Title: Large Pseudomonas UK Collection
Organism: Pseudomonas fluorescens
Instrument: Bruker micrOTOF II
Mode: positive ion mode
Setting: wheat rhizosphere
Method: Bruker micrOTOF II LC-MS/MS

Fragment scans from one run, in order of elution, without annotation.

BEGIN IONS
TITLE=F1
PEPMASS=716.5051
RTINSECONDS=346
280.2502 50
311.2477 37
575.4948 999
576.4990 474
577.5068 244
578.5136 35
END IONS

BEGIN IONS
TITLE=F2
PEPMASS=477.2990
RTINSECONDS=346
153.0379 180
171.0506 410
172.0538 80
305.1601 464
306.1609 134
365.1821 999
366.1854 236
417.2856 728
418.2858 225
474.3474 120
475.3471 62
END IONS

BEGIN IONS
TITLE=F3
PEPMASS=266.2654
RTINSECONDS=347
264.2556 999
END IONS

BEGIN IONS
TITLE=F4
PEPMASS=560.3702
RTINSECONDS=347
234.0958 247
236.1095 273
264.2443 202
266.2708 840
267.2752 189
292.2893 764
386.2176 159
388.2342 708
448.2579 745
449.2589 527
500.3594 999
501.3668 282
503.3250 177
558.3715 792
END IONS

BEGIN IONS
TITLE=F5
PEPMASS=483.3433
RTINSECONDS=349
480.3220 125
481.2517 999
END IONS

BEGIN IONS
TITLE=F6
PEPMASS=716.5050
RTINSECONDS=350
265.2417 32
280.2506 37
575.4963 999
576.4990 410
577.5088 208
578.5157 43
END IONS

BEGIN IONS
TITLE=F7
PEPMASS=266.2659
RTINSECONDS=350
264.2565 999
END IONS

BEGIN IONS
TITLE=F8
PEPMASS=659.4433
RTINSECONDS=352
266.2701 718
269.1370 321
292.1372 269
314.1218 337
486.2798 299
487.2768 271
546.2904 273
598.4003 449
599.4231 460
600.4369 295
656.3954 414
656.7041 236
657.3754 999
657.9042 374
END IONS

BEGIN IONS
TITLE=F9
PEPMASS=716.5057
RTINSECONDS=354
280.2497 36
575.4980 999
576.4993 387
577.5089 213
578.5185 40
END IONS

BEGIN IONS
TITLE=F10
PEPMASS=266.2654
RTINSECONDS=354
264.2570 999
END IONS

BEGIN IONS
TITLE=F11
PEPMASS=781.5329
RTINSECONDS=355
279.1448 39
301.1285 70
391.2709 767
392.2736 270
393.2803 44
413.2547 999
414.2594 311
415.2614 48
779.4978 37
END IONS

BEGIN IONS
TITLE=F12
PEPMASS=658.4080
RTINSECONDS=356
246.1347 542
256.1241 450
266.2707 422
274.1302 555
292.1407 559
314.1289 331
374.1461 498
426.2487 392
486.2740 965
487.2777 349
546.2984 308
598.4026 999
599.4078 361
656.0502 321
END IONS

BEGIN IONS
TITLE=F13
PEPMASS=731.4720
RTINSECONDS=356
563.4938 563
575.4998 440
589.4829 917
591.5197 359
728.4804 380
729.4457 999
729.7014 585
729.9595 491
END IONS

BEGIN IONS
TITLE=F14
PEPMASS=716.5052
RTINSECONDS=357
280.2505 46
575.4970 999
576.4999 438
577.5095 221
578.5106 54
END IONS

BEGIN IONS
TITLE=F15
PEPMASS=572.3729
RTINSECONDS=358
202.1071 414
220.1189 255
248.1147 743
266.1270 742
267.1284 182
288.1068 301
348.1341 218
400.2354 854
460.2535 991
461.2609 276
512.3601 999
513.3629 367
569.3130 536
570.3249 227
END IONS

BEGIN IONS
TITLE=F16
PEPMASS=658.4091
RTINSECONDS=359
246.1355 553
247.1250 381
266.2720 999
274.1281 454
292.1432 822
486.2751 549
538.3709 359
598.4005 523
599.4034 406
656.3890 783
656.6610 519
END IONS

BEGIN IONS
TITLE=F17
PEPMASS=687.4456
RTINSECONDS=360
280.2496 31
549.4791 999
550.4843 215
551.4988 36
END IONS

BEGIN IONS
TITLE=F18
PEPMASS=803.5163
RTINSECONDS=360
222.0953 48
311.2832 84
413.2549 999
414.2572 262
415.2645 50
799.8376 73
801.4509 85
803.5066 607
END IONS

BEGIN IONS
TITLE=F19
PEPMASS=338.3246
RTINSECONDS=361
135.0995 146
205.1827 160
212.1866 153
226.1945 122
233.2209 140
254.2450 147
268.2536 219
280.2847 141
282.2706 144
296.3166 213
303.2953 830
304.2959 196
321.3026 999
322.3060 212
END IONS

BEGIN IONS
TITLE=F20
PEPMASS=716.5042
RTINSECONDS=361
280.2498 48
575.4963 999
576.4989 490
577.5092 237
578.5142 56
END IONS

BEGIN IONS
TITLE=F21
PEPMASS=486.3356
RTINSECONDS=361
222.2085 91
250.2393 140
262.0993 117
278.2732 115
374.2176 636
375.2235 177
377.1782 112
483.3556 999
484.3545 411
484.4757 145
END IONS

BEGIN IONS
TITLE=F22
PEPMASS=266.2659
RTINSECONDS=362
264.2568 999
END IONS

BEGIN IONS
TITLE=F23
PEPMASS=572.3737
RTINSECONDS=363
264.2583 102
265.2561 111
266.1228 88
266.2712 105
278.2706 163
292.2851 205
304.2855 124
460.2570 127
512.3592 125
569.3130 999
569.5329 80
570.3175 343
END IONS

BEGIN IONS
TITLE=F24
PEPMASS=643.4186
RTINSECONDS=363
640.3311 404
640.7048 323
641.3799 999
641.7220 525
641.8906 537
END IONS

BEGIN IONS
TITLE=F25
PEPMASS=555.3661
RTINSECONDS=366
264.2554 461
265.2601 127
266.2694 471
267.2756 74
276.2558 509
278.2722 401
290.2711 202
292.2843 999
293.2918 177
294.2715 285
552.2867 65
553.2980 76
553.5344 192
553.8342 79
END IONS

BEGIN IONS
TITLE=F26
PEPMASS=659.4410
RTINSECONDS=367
266.2722 114
269.1388 187
333.1315 130
353.2030 83
547.3345 102
577.4500 147
599.4360 313
600.4337 96
656.0547 104
656.3962 108
656.8931 172
657.3704 999
657.9047 208
END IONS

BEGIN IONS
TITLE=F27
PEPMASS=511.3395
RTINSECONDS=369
250.2399 785
251.2460 62
276.2583 999
277.2651 86
508.2694 69
509.2464 216
509.7722 80
END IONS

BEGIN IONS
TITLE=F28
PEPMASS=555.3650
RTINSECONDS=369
264.2565 587
265.2605 107
266.2740 529
267.2772 70
276.2577 275
277.2574 63
278.2695 234
290.2712 330
292.2842 999
293.2886 149
294.2729 166
552.5312 65
553.2823 166
553.5339 121
END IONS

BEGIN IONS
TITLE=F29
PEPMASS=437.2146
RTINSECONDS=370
435.2060 999
END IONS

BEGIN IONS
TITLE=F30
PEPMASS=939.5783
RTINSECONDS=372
219.1588 265
528.2955 265
582.2332 247
639.4185 252
661.4045 798
662.4025 353
882.2360 291
882.5695 391
935.6164 579
935.9438 857
936.2681 999
936.6118 528
937.2623 257
937.6185 595
END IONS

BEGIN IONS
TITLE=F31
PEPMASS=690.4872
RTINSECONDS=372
280.2517 67
549.4796 999
550.4822 383
551.4944 189
552.4969 45
687.4598 135
688.4640 97
END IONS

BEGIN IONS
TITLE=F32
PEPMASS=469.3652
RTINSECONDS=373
467.3235 999
END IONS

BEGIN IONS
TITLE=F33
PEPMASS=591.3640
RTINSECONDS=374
479.2573 999
481.2622 573
531.3455 379
533.3707 823
587.6750 650
588.4004 624
589.4039 913
END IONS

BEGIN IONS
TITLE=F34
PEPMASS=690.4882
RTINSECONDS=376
205.0697 60
233.0685 56
251.0784 204
269.0887 63
280.2524 46
519.2863 94
549.4791 999
550.4828 429
551.4947 235
552.5020 48
631.4084 142
632.4228 78
687.4597 123
688.4694 273
END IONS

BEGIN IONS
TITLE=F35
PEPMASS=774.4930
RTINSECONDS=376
194.9893 228
242.1406 290
270.1384 275
288.1488 269
334.1560 335
381.3242 303
430.2031 269
486.2682 228
542.3389 419
602.3643 363
654.4648 371
714.4908 888
715.4969 480
772.4955 999
END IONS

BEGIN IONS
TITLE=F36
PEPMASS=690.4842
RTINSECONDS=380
233.0677 63
251.0785 269
269.0907 95
308.1394 71
516.3212 131
549.4797 999
550.4833 450
551.4941 218
552.4972 67
628.4515 121
629.4551 73
631.4097 95
687.4676 269
688.4725 983
END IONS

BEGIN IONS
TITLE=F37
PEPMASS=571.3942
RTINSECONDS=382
264.2571 94
276.2558 152
277.2609 110
292.2912 161
304.2867 333
305.2906 177
306.2787 53
568.5349 62
569.3091 999
END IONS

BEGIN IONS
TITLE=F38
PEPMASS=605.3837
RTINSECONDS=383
179.0557 132
207.0507 85
225.0621 256
226.0675 77
281.1250 59
299.1419 55
433.2482 208
490.3036 160
491.3100 66
493.2700 338
545.3717 369
546.3767 187
602.4356 999
603.4379 518
END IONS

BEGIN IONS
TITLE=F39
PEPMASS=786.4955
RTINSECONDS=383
254.1420 427
272.1529 314
282.1355 522
300.1468 965
318.1601 500
328.1436 565
346.1546 999
364.1654 258
554.3415 451
614.3602 607
666.4636 506
674.3837 219
726.4884 701
727.5007 604
END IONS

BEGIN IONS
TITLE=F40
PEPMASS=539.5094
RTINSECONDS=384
276.2575 999
277.2592 146
278.2724 359
279.2788 44
END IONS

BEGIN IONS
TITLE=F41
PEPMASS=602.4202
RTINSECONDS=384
207.0460 161
225.0600 292
433.2417 131
488.2912 129
490.3016 513
491.3223 142
493.2697 271
545.3628 266
599.4056 761
600.4146 999
END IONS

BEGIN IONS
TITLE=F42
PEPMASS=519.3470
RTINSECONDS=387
250.2434 60
278.2675 103
279.2758 67
295.1054 51
407.2291 999
408.2356 209
463.2916 35
517.3598 153
END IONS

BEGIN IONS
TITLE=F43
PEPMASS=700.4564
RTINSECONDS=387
228.1303 186
246.1349 178
256.1248 230
274.1340 267
302.1280 163
311.2884 173
320.1390 398
416.1949 474
528.3222 999
529.3252 289
588.3452 506
589.3521 223
640.4520 740
641.4495 280
END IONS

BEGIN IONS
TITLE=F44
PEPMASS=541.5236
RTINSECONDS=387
250.2417 34
276.2574 999
277.2609 162
278.2722 616
279.2763 102
END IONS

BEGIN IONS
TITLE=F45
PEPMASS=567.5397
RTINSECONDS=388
276.2566 799
277.2592 97
278.2711 63
292.2855 42
304.2880 999
305.2919 261
306.2915 48
567.5355 32
END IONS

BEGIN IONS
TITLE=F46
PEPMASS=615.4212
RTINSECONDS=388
390.1779 242
391.1778 110
446.2453 60
502.3055 999
503.3062 356
504.3107 89
559.3972 54
573.3073 100
612.3696 53
613.3414 329
613.8748 81
END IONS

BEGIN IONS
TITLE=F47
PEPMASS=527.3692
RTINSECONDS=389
264.2570 999
265.2602 150
266.2719 312
525.2819 220
END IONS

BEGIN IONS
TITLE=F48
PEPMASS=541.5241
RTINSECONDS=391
250.2396 43
276.2566 999
277.2597 157
278.2718 849
279.2767 133
304.2882 65
END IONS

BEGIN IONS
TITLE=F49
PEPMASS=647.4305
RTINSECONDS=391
423.1876 796
497.2666 498
517.3014 240
535.3152 845
536.3153 368
643.4352 224
644.4402 999
645.4268 313
END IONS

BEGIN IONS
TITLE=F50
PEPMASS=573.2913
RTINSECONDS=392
266.2687 70
278.2715 71
292.2875 144
305.2957 71
306.2980 51
308.2865 69
570.3099 47
571.4091 999
573.2964 164
END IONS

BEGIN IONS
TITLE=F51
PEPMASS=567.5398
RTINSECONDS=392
276.2570 817
277.2600 107
278.2707 38
304.2875 999
305.2930 253
END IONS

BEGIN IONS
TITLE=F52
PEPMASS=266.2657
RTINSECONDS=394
264.2577 999
END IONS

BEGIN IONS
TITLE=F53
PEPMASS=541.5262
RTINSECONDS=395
250.2382 33
276.2568 999
277.2611 161
278.2729 697
279.2762 131
END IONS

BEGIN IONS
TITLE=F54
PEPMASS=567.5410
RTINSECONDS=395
276.2581 771
277.2607 110
304.2893 999
305.2932 238
END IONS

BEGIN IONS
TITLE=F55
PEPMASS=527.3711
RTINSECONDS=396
264.2570 999
265.2598 161
266.2708 350
267.2759 42
525.2791 152
END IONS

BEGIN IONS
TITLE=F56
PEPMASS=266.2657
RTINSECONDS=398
264.2589 999
END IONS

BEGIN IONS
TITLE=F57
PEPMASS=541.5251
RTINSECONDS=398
250.2413 36
276.2583 999
277.2609 207
278.2745 819
279.2768 170
304.2885 36
END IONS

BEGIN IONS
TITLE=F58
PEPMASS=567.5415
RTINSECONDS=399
276.2574 925
277.2629 135
304.2907 999
305.2926 258
567.5402 30
END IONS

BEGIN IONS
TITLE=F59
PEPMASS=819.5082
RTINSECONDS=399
259.0875 249
277.0994 136
283.1084 186
305.0941 312
323.1028 240
362.1536 150
644.4103 149
647.3775 151
705.4349 145
756.5390 244
759.5022 377
760.5137 140
816.5662 999
817.5688 603
END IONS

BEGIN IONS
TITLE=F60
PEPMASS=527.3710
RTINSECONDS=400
264.2586 999
265.2631 164
266.2723 326
267.2776 32
525.2927 38
END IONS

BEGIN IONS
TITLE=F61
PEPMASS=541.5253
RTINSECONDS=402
276.2540 999
277.2573 212
278.2693 797
279.2743 121
304.2854 56
END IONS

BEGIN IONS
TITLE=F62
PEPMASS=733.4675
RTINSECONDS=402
261.0627 34
279.0685 117
297.0789 66
449.1948 52
561.3267 94
562.3333 49
617.3883 46
618.3860 35
621.3522 39
673.4543 133
674.4587 98
730.5101 124
731.4966 132
733.4752 999
END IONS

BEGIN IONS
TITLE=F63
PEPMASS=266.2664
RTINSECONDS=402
264.2537 543
266.2686 999
END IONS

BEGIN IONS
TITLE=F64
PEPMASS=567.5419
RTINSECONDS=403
276.2521 864
277.2562 125
304.2843 999
305.2861 307
END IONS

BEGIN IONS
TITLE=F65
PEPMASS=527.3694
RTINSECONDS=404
264.2533 999
265.2565 202
266.2706 329
267.2712 54
525.2820 32
527.3744 334
END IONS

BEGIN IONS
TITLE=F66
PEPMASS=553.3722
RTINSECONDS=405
263.1807 43
313.1618 999
314.1652 146
315.1606 50
553.3681 353
END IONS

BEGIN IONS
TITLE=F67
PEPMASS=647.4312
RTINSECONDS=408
423.1746 67
535.3009 153
536.2950 55
643.4214 44
645.4292 45
647.4277 999
END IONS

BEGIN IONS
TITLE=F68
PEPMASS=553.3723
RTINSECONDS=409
263.1823 55
292.2831 35
313.1661 999
314.1689 164
315.1631 50
553.3755 378
END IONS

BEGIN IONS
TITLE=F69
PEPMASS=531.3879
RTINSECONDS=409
264.2520 515
265.2564 192
266.2676 999
267.2720 189
345.1879 36
527.3866 46
528.3745 117
529.3809 31
END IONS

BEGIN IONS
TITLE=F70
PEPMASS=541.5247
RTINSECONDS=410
276.2530 999
277.2550 183
278.2685 706
279.2711 177
304.2831 38
END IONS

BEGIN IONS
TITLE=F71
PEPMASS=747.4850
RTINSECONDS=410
205.0697 47
251.0755 94
269.0889 87
403.1928 29
463.2131 26
515.3196 30
575.3400 67
635.3602 27
684.5023 28
687.4702 81
688.4822 46
744.5251 194
745.5225 108
747.4910 999
END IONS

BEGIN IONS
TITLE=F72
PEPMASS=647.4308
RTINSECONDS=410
213.0576 60
423.1741 70
477.3024 58
497.2653 120
535.3096 157
536.3080 69
537.3236 76
589.4218 78
643.4346 45
644.4360 79
645.4769 68
647.4340 999
END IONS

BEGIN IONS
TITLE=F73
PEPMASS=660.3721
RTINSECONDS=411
313.1655 627
314.1649 122
315.1648 52
553.3733 999
554.3782 425
555.3732 127
657.4071 64
END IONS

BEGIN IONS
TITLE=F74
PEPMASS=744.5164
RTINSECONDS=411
251.0746 240
269.0891 198
403.1943 78
460.2463 74
515.3149 134
572.3779 143
575.3398 195
632.3941 69
635.3625 111
684.5061 108
685.5144 103
687.4672 186
742.5123 215
744.5256 999
END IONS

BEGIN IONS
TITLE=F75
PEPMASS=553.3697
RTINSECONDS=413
263.1846 66
264.2570 191
290.2747 65
292.2846 189
293.2920 49
313.1693 999
314.1716 167
315.1676 33
550.6169 70
551.6202 42
END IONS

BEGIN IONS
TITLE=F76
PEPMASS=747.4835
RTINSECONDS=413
251.0829 188
269.0898 171
308.1373 117
403.2020 77
460.2593 86
572.3865 130
573.3889 85
632.4069 80
684.5099 150
685.5193 80
687.4810 168
688.4836 94
744.5350 999
745.5360 697
END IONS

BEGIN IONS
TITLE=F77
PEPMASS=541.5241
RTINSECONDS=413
276.2570 999
277.2596 184
278.2730 790
279.2755 110
304.2912 43
END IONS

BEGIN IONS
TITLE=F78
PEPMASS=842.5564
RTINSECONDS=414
254.1421 317
272.1565 298
282.1374 349
300.1481 519
318.1581 440
328.1400 282
346.1534 999
347.1600 232
364.1690 313
610.4048 303
611.4055 273
670.4230 453
782.5568 622
783.5533 368
END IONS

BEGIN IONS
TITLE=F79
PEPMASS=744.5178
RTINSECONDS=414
244.1243 183
251.0797 999
269.0874 439
308.1358 287
460.2591 185
463.2266 204
476.4343 175
572.3846 461
632.4065 607
633.4122 162
684.5169 512
685.5117 241
687.4778 297
742.5233 445
END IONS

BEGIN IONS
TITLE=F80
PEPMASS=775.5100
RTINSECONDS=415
533.2586 459
551.2789 581
663.4028 999
664.3975 712
END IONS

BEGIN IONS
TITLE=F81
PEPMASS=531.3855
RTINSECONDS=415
264.2550 437
265.2593 269
266.2713 999
267.2788 198
527.3815 43
528.3870 125
531.3870 60
END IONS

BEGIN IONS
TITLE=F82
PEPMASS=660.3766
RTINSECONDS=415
225.0610 255
313.1682 150
377.1836 208
434.2399 166
437.2055 348
489.3084 275
546.3661 187
549.3337 602
550.3376 254
553.3846 243
601.4387 340
602.4435 108
657.4822 255
658.4972 999
END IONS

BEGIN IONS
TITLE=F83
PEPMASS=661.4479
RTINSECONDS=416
225.0623 532
226.0623 106
377.1819 545
437.2017 330
489.3071 827
490.3162 226
546.3694 231
549.3322 772
550.3359 287
553.3842 141
601.4365 865
602.4393 347
658.4949 999
659.4823 712
END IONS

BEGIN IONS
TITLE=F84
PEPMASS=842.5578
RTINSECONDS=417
282.1373 677
300.1470 615
346.1541 999
347.1553 354
498.2738 564
611.4067 429
670.4221 979
671.4354 348
722.5294 867
761.6129 396
782.5444 895
783.5624 921
784.5859 429
838.5479 425
END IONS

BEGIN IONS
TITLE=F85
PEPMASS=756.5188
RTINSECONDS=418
256.1233 306
274.1329 472
292.1402 273
302.1225 375
320.1373 817
360.1332 368
472.2569 520
473.2668 285
584.3842 999
585.3855 451
644.4111 347
696.5165 588
697.5261 444
END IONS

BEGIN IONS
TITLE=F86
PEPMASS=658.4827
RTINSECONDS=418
225.0598 999
434.2341 376
437.2053 426
489.3149 507
546.3658 457
549.3255 589
601.4372 902
END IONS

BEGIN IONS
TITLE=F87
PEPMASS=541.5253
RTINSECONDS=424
250.2380 33
276.2529 999
277.2593 187
278.2684 794
279.2700 193
304.2850 47
541.5277 39
END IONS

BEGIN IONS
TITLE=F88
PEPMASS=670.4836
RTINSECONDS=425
334.1068 26
428.2249 21
446.2375 72
447.2390 32
558.3610 178
559.3635 34
670.4893 999
END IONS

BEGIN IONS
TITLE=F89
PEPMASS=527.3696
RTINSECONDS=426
264.2525 999
265.2583 144
266.2691 311
278.2660 32
525.2726 66
527.3724 349
END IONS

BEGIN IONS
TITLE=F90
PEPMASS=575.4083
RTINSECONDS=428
292.2932 96
351.1765 155
463.3019 999
464.3057 356
572.4207 207
573.4459 225
END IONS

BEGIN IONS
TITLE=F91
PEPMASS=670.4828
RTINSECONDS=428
334.1208 240
446.2481 715
447.2472 247
558.3762 999
559.3821 318
563.4158 183
END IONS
